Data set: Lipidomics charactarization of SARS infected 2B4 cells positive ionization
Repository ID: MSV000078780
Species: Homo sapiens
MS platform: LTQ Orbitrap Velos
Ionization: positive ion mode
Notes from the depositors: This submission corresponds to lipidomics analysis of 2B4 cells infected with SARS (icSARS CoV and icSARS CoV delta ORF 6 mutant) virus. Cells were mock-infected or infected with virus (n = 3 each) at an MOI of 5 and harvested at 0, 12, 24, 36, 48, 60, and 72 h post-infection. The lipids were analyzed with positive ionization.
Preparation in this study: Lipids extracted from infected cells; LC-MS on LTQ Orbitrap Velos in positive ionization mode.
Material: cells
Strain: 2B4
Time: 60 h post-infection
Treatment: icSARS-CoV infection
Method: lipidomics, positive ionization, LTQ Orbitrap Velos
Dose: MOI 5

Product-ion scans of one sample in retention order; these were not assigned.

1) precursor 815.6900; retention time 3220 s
184.0234,"1000"  185.0091,"251"  186.0433,"84"  796.7811,"30"  797.7975,"299"

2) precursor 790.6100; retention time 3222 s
184.0181,"433"  184.9893,"99"  186.1277,"37"  605.5749,"1000"  649.5483,"113"

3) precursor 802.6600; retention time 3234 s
184.0440,"1000"  185.0060,"186"  186.0021,"46"  442.3481,"34"  660.7019,"34"  661.6677,"327"  679.6368,"41"  759.6077,"449"

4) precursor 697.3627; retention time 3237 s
305.3059,"186"  323.2950,"1000"  339.9843,"225"  641.5223,"159"  678.9276,"35"  679.7463,"173"  680.3817,"699"

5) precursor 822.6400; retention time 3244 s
184.0162,"1000"  184.9398,"55"  642.7488,"46"  681.6326,"576"  762.6450,"39"  763.6058,"443"  779.5873,"124"

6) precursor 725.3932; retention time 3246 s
333.3273,"247"  339.9701,"197"  351.3284,"1000"  361.3483,"58"  362.2389,"64"  364.2276,"203"  365.2379,"171"  666.5148,"34"  706.7211,"33"  707.7339,"134"  708.3795,"546"

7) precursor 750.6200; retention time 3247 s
184.0190,"1000"  184.9949,"274"  185.9978,"109"  364.2462,"159"  387.2952,"74"  390.2927,"93"  392.2716,"56"  626.6231,"124"  732.5333,"62"

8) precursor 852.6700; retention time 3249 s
184.0384,"1000"  184.9947,"170"  186.0858,"33"  653.6703,"47"  711.6935,"82"  721.6741,"49"  770.7345,"34"  793.7072,"61"  834.8228,"37"  835.5908,"96"

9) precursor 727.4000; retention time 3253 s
333.3533,"182"  335.3757,"83"  339.9697,"127"  341.0382,"108"  342.0432,"107"  351.3254,"809"  352.3037,"363"  353.3542,"594"  364.2370,"39"  708.9197,"44"  710.3785,"1000"

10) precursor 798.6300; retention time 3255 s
184.0155,"1000"  184.9363,"65"  459.2596,"37"  460.3204,"39"  613.5645,"40"  636.6733,"31"  657.6404,"488"  738.6183,"170"  739.5674,"209"  755.5840,"46"

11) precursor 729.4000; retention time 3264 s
334.3910,"135"  339.3994,"145"  340.2471,"132"  342.0373,"164"  351.2896,"300"  352.3510,"497"  353.3410,"954"  354.4244,"127"  390.2768,"677"  391.2590,"656"  392.3724,"408"  393.2725,"292"  711.5905,"502"  712.4036,"1000"

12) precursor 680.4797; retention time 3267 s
184.0881,"77"  311.3335,"56"  464.4771,"30"  500.5467,"56"  568.4639,"88"  623.5110,"164"  624.4423,"1000"  661.9328,"154"  662.6668,"844"  663.4997,"199"

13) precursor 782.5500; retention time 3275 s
184.0195,"221"  390.2855,"65"  391.3240,"219"  392.2853,"570"  393.2948,"64"  420.3326,"80"  421.3118,"87"  422.3220,"48"  599.5333,"93"  602.6233,"246"  620.6241,"104"  641.6047,"1000"  723.5264,"493"  764.6550,"130"

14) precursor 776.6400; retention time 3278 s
184.0185,"1000"  184.9945,"259"  186.0146,"82"  385.2576,"145"  390.2643,"59"  392.2903,"395"  591.6472,"36"  634.6823,"46"  635.6265,"325"  652.6548,"77"  733.5280,"31"  758.5858,"93"

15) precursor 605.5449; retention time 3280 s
247.1933,"160"  264.2267,"250"  265.2313,"926"  266.2641,"112"  267.2187,"346"  321.2580,"160"  340.3595,"80"  341.3429,"82"  364.3906,"59"  531.5545,"190"  549.4867,"109"  586.6266,"775"  587.6149,"1000"  588.5380,"59"

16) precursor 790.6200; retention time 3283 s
184.0335,"1000"  185.0182,"142"  186.0101,"48"  605.5924,"563"  649.5498,"79"

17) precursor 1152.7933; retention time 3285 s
630.7043,"38"  648.7460,"235"  666.6306,"36"  810.7283,"39"  972.7239,"129"  990.8235,"65"  1134.8269,"1000"

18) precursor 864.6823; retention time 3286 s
183.9904,"1000"  578.5701,"38"  679.6190,"59"  681.5801,"56"  733.5914,"96"  747.6582,"65"  782.5795,"51"  805.5775,"247"

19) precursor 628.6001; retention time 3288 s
262.2184,"529"  264.2575,"150"  280.2607,"51"  341.3092,"249"  342.3027,"194"  383.3158,"101"  411.3640,"65"  467.4285,"121"  598.6289,"152"  610.6199,"1000"

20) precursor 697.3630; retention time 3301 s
305.2669,"165"  323.3006,"1000"  339.9734,"228"  641.4913,"133"  679.5942,"300"  680.3471,"709"

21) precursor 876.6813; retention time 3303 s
184.0081,"791"  577.5434,"47"  603.6110,"30"  691.7463,"52"  735.6685,"1000"  745.6678,"70"

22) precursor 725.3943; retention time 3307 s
333.3445,"274"  339.9706,"175"  351.3410,"1000"  708.2863,"670"

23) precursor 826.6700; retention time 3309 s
184.0264,"503"  627.5723,"114"  683.6740,"43"  684.6980,"118"  685.6364,"1000"

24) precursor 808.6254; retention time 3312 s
184.0190,"131"  294.2833,"34"  392.2745,"1000"  417.3247,"508"  420.3148,"33"  421.3385,"38"  446.3286,"80"  628.6193,"150"  646.6339,"78"  667.6494,"215"  749.5356,"105"  790.6580,"164"

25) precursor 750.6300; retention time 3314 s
184.0364,"902"  185.0201,"245"  185.9933,"113"  359.2337,"85"  361.2976,"162"  364.2542,"1000"  371.0406,"198"  372.1346,"68"  387.3004,"461"  390.2714,"616"  392.2943,"323"  609.6045,"237"  626.6212,"76"  732.5528,"293"

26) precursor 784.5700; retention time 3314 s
184.0288,"1000"  391.3052,"81"  392.2925,"382"  393.2945,"430"  394.2896,"183"  420.3007,"175"  421.2991,"347"  422.3326,"209"  604.6207,"129"  622.6489,"270"  643.6301,"547"  724.5618,"278"  725.5684,"324"  766.6736,"556"

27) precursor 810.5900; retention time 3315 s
184.0052,"574"  392.2716,"201"  393.2682,"285"  394.2586,"143"  418.3203,"145"  419.3114,"106"  625.5422,"151"  627.5620,"107"  630.6417,"333"  648.6484,"176"  669.6124,"207"  750.5979,"254"  751.5572,"1000"  792.6854,"557"

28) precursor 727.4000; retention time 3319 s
333.3647,"204"  334.4148,"80"  340.0045,"82"  341.0641,"51"  341.9755,"125"  351.3493,"851"  352.3482,"328"  353.3518,"531"  363.2964,"49"  364.2785,"151"  365.3411,"162"  586.5925,"77"  668.5937,"155"  710.2748,"1000"

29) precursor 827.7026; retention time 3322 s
184.0171,"1000"  185.0020,"177"  629.5414,"55"  666.6781,"491"  685.6829,"42"  687.6323,"166"  810.6682,"293"  827.7070,"47"

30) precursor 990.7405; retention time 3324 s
282.8127,"151"  416.3409,"79"  551.6711,"85"  648.7944,"526"  665.7428,"127"  666.8255,"176"  718.0160,"80"  755.5310,"96"  810.8083,"347"  854.6670,"141"  921.9524,"230"  922.6205,"93"  972.7496,"1000"  973.6508,"105"
